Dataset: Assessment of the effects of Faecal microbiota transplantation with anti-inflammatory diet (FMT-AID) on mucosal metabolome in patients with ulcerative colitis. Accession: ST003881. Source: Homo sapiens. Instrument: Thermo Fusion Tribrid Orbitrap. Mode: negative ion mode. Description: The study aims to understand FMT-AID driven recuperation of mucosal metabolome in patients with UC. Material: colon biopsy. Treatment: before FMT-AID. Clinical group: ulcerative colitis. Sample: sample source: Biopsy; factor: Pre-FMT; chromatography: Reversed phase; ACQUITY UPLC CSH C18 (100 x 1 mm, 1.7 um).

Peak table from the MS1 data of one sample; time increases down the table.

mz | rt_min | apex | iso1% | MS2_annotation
747.566 | 11.03 | 1.7e5 | 45 |
826.561 | 11.03 | 1.6e5 | 48 |
802.561 | 11.03 | 1.5e5 | 46 |
391.226 | 11.03 | 1.3e5 | - |
580.495 | 11.03 | 1.1e5 | 41 |
526.294 | 11.06 | 1.1e6 | 29 | LPE 22:5, C27H46NO7P [M-H]-
540.331 | 11.12 | 1.1e7 | 28 |
608.318 | 11.12 | 2.1e5 | 29 |
590.347 | 11.12 | 1.2e5 | 35 | LPC 20:3, C28H52NO7P [M+HCOO]-
530.302 | 11.12 | 1.1e5 | 22 |
422.268 | 11.12 | 1.1e5 | 17 | C20H41NO6P-
452.279 | 11.15 | 7.8e6 | 23 | LPE 16:0, C21H44NO7P [M-H]-
495.309 | 11.15 | 4.4e5 | 25 |
130.944 | 11.18 | 1.1e6 | - |
502.294 | 11.18 | 3.5e5 | 26 | LPE 20:3, C25H46NO7P [M-H]-
460.283 | 11.21 | 5.8e5 | 24 |
529.281 | 11.21 | 1.1e5 | 33 |
281.249 | 11.21 | 1.1e5 | 18 |
91.003 | 11.24 | 4.3e6 | 0 |
115.921 | 11.24 | 1.2e6 | - |
528.310 | 11.24 | 7.0e5 | 28 | LPE 22:4, C27H48NO7P [M-H]-
722.514 | 11.24 | 1.5e5 | 45 | C41H74NO7P [M-H]-
566.347 | 11.27 | 3.6e6 | 30 | LPC 18:1, C26H52NO7P [M+HCOO]-
695.428 | 11.33 | 4.0e6 | 43 | Antioxidant 697, C40H60N2O8 [M-H]-
91.003 | 11.33 | 3.9e6 | 0 |
403.307 | 11.33 | 2.0e5 | 24 |
731.405 | 11.33 | 1.5e5 | 37 |
77.270 | 11.33 | 1.2e5 | - |
478.294 | 11.36 | 1.1e7 | 25 |
546.282 | 11.36 | 1.8e5 | 23 | C24H46NNaO9P-
693.412 | 11.39 | 5.1e5 | 45 | C40H57N2O8-
572.482 | 11.39 | 1.1e5 | - |
524.336 | 11.42 | 1.9e5 | 28 | C25H51NO8P-
271.228 | 11.45 | 1.9e5 | 19 | C16H31O3-
529.313 | 11.45 | 1.2e5 | - |
436.284 | 11.48 | 1.1e7 | 24 | C21H43NO6P-
554.347 | 11.48 | 1.8e5 | 31 |
301.217 | 11.51 | 9.4e5 | 22 |
504.271 | 11.51 | 1.9e5 | 23 |
419.302 | 11.51 | 1.4e5 | 19 |
466.294 | 11.54 | 4.7e5 | 23 | LPE 17:0, C22H46NO7P [M-H]-
592.362 | 11.54 | 2.4e5 | 32 | LPC 20:2, C28H54NO7P [M+HCOO]-
100.933 | 11.57 | 1.2e6 | - |
327.254 | 11.57 | 1.9e5 | 21 | C19H35O4-
91.003 | 11.60 | 4.0e6 | - |
504.310 | 11.60 | 3.1e5 | 30 | LPE 20:2, C25H48NO7P [M-H]-
526.352 | 11.60 | 1.5e5 | 25 | C25H53NO8P-
438.299 | 11.63 | 3.2e5 | 24 |
115.921 | 11.66 | 1.2e6 | - |
582.510 | 11.66 | 6.4e5 | 36 | C35H68NO5-
524.299 | 11.69 | 1.5e5 | - | LPS 18:0, C24H48NO9P [M-H]-
568.362 | 11.69 | 1.1e5 | 27 |
462.299 | 11.72 | 3.9e6 | 26 | C23H45NO6P-
100.933 | 11.75 | 1.4e6 | - |
530.287 | 11.75 | 1.2e5 | 27 | C24H46NNaO8P-
480.310 | 11.78 | 4.5e5 | 23 |
146.923 | 11.80 | 1.1e5 | - |
192.929 | 11.86 | 2.0e5 | - |
450.299 | 11.86 | 1.2e5 | 26 | C22H45NO6P-
304.914 | 11.89 | 2.3e5 | 6 |
130.944 | 11.92 | 2.5e6 | - |
372.902 | 11.92 | 1.2e5 | - |
115.921 | 11.95 | 2.4e6 | - |
116.928 | 11.95 | 1.6e6 | - |
100.933 | 11.98 | 2.4e6 | - |
180.862 | 11.98 | 1.7e5 | - |
99.926 | 11.98 | 1.6e5 | - |
178.865 | 11.98 | 1.4e5 | - |
136.872 | 11.98 | 1.2e5 | - |
134.875 | 11.98 | 1.1e5 | - |
130.944 | 12.01 | 2.6e6 | 1 |
132.923 | 12.01 | 4.7e5 | - |
131.944 | 12.01 | 3.1e5 | - |
101.934 | 12.01 | 3.0e5 | 5 |
116.921 | 12.01 | 2.8e5 | 7 |
170.833 | 12.01 | 2.7e5 | 5 |
168.836 | 12.01 | 1.9e5 | - |
128.950 | 12.01 | 1.3e5 | - |
98.939 | 12.01 | 1.1e5 | - |
91.003 | 12.04 | 4.4e6 | - |
115.921 | 12.04 | 2.4e6 | - |
100.933 | 12.04 | 2.3e6 | - |
112.985 | 12.04 | 1.4e6 | - |
113.926 | 12.04 | 1.3e5 | - |
91.004 | 12.10 | 4.1e6 | - |
378.919 | 12.10 | 1.4e5 | 8 |
112.985 | 12.13 | 1.5e6 | - |
232.059 | 12.16 | 2.8e5 | 18 |
215.922 | 12.22 | 1.1e5 | - |
100.933 | 12.25 | 1.7e6 | - |
102.957 | 12.25 | 1.8e5 | - |
116.928 | 12.28 | 1.6e6 | - |
91.003 | 12.31 | 4.8e6 | - |
110.976 | 12.37 | 1.6e5 | - |
116.928 | 12.43 | 1.7e6 | - |
91.003 | 12.46 | 5.0e6 | - |
164.927 | 12.46 | 1.8e5 | - |
221.947 | 12.58 | 4.1e5 | 3 |
91.003 | 12.61 | 5.3e6 | - |
134.894 | 12.61 | 1.1e5 | - |
89.024 | 12.78 | 1.0e6 | - |
91.003 | 12.93 | 5.2e6 | - |
91.004 | 13.05 | 5.1e6 | - |
116.928 | 13.11 | 1.4e6 | - |
91.003 | 13.26 | 5.3e6 | - |
91.003 | 13.47 | 5.3e6 | - |
96.960 | 13.62 | 6.6e5 | - |
91.003 | 13.79 | 5.2e6 | - |
91.004 | 13.85 | 4.9e6 | - |
89.024 | 13.85 | 1.3e6 | - |
116.928 | 13.85 | 1.1e6 | - |
91.003 | 13.94 | 5.2e6 | - |
